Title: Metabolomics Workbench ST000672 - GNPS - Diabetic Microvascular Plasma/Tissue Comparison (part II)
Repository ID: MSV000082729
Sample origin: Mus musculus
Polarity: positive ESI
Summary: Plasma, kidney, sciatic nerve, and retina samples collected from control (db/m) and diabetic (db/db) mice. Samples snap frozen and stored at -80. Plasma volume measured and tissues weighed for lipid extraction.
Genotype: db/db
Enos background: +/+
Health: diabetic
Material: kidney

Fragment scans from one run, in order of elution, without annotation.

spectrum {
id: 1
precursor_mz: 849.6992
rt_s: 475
184.074 <175>; 185.078 <11>; 669.645 <11>; 686.657 <10>; 687.660 <13>;
708.596 <19>; 790.631 <8>; 791.631 <121>; 849.692 <1000>
}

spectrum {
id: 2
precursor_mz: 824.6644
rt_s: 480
184.073 <468>; 397.363 <80>; 652.596 <125>; 683.594 <1000>; 765.593 <67>;
776.589 <254>; 813.678 <801>; 814.685 <160>
}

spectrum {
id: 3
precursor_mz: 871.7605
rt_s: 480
184.074 <170>; 813.679 <1000>
}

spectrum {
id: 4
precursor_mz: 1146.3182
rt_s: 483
207.031 <10>; 221.081 <10>; 281.051 <32>; 295.103 <10>; 297.083 <13>;
341.017 <41>; 355.069 <129>; 371.102 <121>; 415.026 <15>; 429.091 <121>;
445.118 <69>; 503.098 <34>; 519.127 <9>; 519.144 <8>; 577.127 <12>;
813.704 <8>; 835.621 <7>; 835.668 <37>; 836.654 <25>; 836.679 <8>;
1095.254 <11>; 1111.288 <114>; 1137.211 <14>; 1137.253 <7>; 1146.316 <1000>
}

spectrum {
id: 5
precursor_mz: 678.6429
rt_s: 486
59.063 <109>; 184.074 <50>; 197.080 <25>; 235.133 <7>; 262.250 <9>;
262.262 <5>; 339.285 <12>; 379.278 <31>; 381.302 <34>; 407.310 <13>;
482.372 <6>; 573.476 <16>; 580.534 <33>; 601.520 <15>; 602.593 <25>;
620.601 <8>; 643.514 <7>; 660.414 <5>; 660.629 <29>; 661.399 <7>;
661.457 <16>; 661.505 <30>; 661.538 <6>; 661.568 <5>; 678.646 <1000>
}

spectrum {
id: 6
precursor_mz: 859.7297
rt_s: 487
184.074 <201>; 801.680 <1000>; 859.728 <283>
}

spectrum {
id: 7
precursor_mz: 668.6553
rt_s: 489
264.271 <26>; 282.279 <38>; 300.288 <27>; 632.628 <55>; 650.636 <551>;
668.648 <1000>
}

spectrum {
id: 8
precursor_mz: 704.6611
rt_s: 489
59.064 <100>; 184.073 <1000>; 185.077 <151>; 704.659 <888>
}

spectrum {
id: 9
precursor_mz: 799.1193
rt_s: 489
125.000 <50>; 149.028 <54>; 184.073 <1000>; 264.266 <96>; 314.277 <43>;
391.289 <173>; 392.288 <56>; 392.302 <51>; 604.527 <50>; 618.621 <223>;
627.534 <256>; 628.544 <138>; 762.594 <130>; 763.630 <56>; 780.663 <457>;
781.658 <259>; 781.681 <68>; 782.620 <56>; 790.026 <57>; 791.027 <68>;
796.509 <95>; 797.081 <80>
}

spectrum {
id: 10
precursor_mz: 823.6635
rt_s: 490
640.595 <138>; 764.586 <256>; 823.659 <1000>
}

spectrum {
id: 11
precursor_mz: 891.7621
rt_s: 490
184.073 <237>; 262.049 <45>; 833.700 <1000>; 891.759 <164>
}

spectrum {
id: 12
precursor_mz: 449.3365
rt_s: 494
59.063 <562>; 350.344 <63>; 410.337 <103>; 419.337 <104>; 449.339 <1000>
}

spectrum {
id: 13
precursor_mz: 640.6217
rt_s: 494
264.269 <34>; 282.280 <60>; 300.287 <44>; 313.272 <40>; 318.297 <20>;
339.287 <78>; 341.305 <93>; 367.276 <22>; 367.319 <41>; 604.595 <42>;
605.546 <241>; 622.610 <386>; 640.615 <1000>
}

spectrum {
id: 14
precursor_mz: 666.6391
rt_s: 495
264.268 <50>; 272.244 <26>; 282.276 <59>; 289.251 <40>; 300.290 <24>;
311.293 <34>; 318.301 <22>; 341.306 <96>; 342.310 <145>; 343.307 <52>;
343.327 <20>; 363.289 <65>; 364.293 <168>; 365.296 <83>; 369.301 <29>;
393.292 <25>; 551.503 <62>; 575.499 <31>; 630.527 <23>; 630.605 <64>;
631.555 <399>; 631.609 <24>; 648.624 <494>; 649.567 <228>; 666.632 <1000>
}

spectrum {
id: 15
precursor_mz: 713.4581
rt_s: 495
124.993 <88>; 184.072 <1000>; 185.085 <72>; 364.264 <100>; 411.306 <107>;
609.517 <87>; 616.354 <44>; 618.370 <523>; 623.497 <833>; 644.405 <624>;
644.440 <134>; 649.512 <907>; 658.393 <541>; 658.416 <248>; 684.429 <138>;
704.467 <93>; 713.465 <964>
}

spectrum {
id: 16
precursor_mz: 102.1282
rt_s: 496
58.068 <44>; 60.048 <509>; 60.085 <362>; 74.097 <35>; 102.130 <1000>
}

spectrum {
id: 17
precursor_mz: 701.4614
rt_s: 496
184.072 <948>; 313.274 <74>; 584.513 <60>; 599.498 <395>; 600.488 <136>;
616.377 <61>; 618.371 <796>; 619.361 <46>; 619.385 <97>; 623.520 <119>;
624.501 <154>; 625.514 <1000>; 626.517 <165>; 627.542 <93>; 644.381 <47>;
644.412 <184>; 644.443 <125>; 658.405 <126>; 659.403 <190>; 701.451 <819>
}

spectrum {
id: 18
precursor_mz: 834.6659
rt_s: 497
184.073 <1000>; 185.077 <99>; 614.623 <115>; 632.635 <121>; 805.130 <72>
}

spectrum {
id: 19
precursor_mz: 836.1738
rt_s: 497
86.099 <10>; 184.073 <157>; 185.076 <17>; 186.081 <21>; 346.014 <16>;
392.375 <21>; 393.392 <24>; 519.355 <14>; 614.623 <40>; 615.622 <42>;
615.639 <17>; 616.626 <64>; 632.599 <11>; 632.624 <29>; 633.632 <82>;
634.637 <46>; 651.528 <85>; 652.583 <16>; 652.601 <46>; 653.576 <23>;
653.613 <43>; 654.634 <12>; 776.594 <120>; 777.563 <17>; 777.595 <69>;
778.594 <36>; 805.135 <13>; 805.641 <17>; 806.126 <32>; 806.628 <78>;
815.692 <52>; 833.688 <33>; 834.652 <44>; 836.172 <1000>
}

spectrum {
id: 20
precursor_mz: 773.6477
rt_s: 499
184.073 <69>; 264.266 <53>; 614.621 <248>; 632.629 <846>; 712.595 <40>;
755.636 <87>; 773.642 <1000>
}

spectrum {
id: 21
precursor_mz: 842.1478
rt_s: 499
184.073 <1000>; 632.630 <48>; 842.156 <520>
}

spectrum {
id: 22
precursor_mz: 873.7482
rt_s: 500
184.073 <159>; 815.695 <1000>; 873.747 <147>
}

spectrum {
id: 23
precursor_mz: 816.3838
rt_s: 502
125.000 <63>; 184.073 <1000>; 185.076 <297>; 798.688 <162>; 814.093 <93>
}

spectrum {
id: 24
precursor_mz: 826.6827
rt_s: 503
184.073 <248>; 197.082 <57>; 654.613 <168>; 778.606 <302>; 779.609 <47>;
809.602 <131>; 815.695 <1000>; 816.700 <224>
}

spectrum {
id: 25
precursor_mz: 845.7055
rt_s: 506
184.073 <174>; 185.078 <11>; 646.467 <9>; 660.594 <11>; 758.569 <23>;
786.604 <12>; 787.601 <116>; 787.662 <88>; 827.704 <19>; 828.677 <20>;
837.680 <24>; 845.694 <1000>
}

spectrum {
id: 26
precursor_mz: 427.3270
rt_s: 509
86.098 <12>; 118.917 <19>; 136.934 <21>; 162.948 <209>; 166.069 <11>;
184.074 <70>; 185.118 <63>; 222.018 <39>; 264.273 <200>; 367.186 <17>;
418.321 <278>; 418.818 <18>; 427.325 <1000>
}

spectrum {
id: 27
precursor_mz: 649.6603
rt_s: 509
262.253 <237>; 263.256 <185>; 264.267 <64>; 265.271 <57>; 613.607 <135>;
631.618 <1000>
}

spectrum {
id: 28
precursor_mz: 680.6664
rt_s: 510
59.064 <58>; 184.074 <101>; 379.283 <51>; 383.312 <244>; 407.316 <203>;
495.257 <131>; 551.323 <188>; 575.496 <204>; 607.383 <306>; 618.376 <141>;
663.448 <1000>
}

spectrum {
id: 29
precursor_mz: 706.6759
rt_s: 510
59.064 <101>; 184.073 <39>; 262.251 <11>; 604.391 <10>; 630.618 <41>;
648.626 <8>; 649.522 <6>; 706.678 <1000>
}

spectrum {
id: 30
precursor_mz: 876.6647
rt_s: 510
184.073 <112>; 185.075 <12>; 714.665 <9>; 735.621 <223>; 817.122 <10>;
817.701 <30>; 818.646 <34>; 818.704 <194>; 837.677 <14>; 838.674 <21>;
839.680 <13>; 846.667 <14>; 858.545 <10>; 876.665 <1000>
}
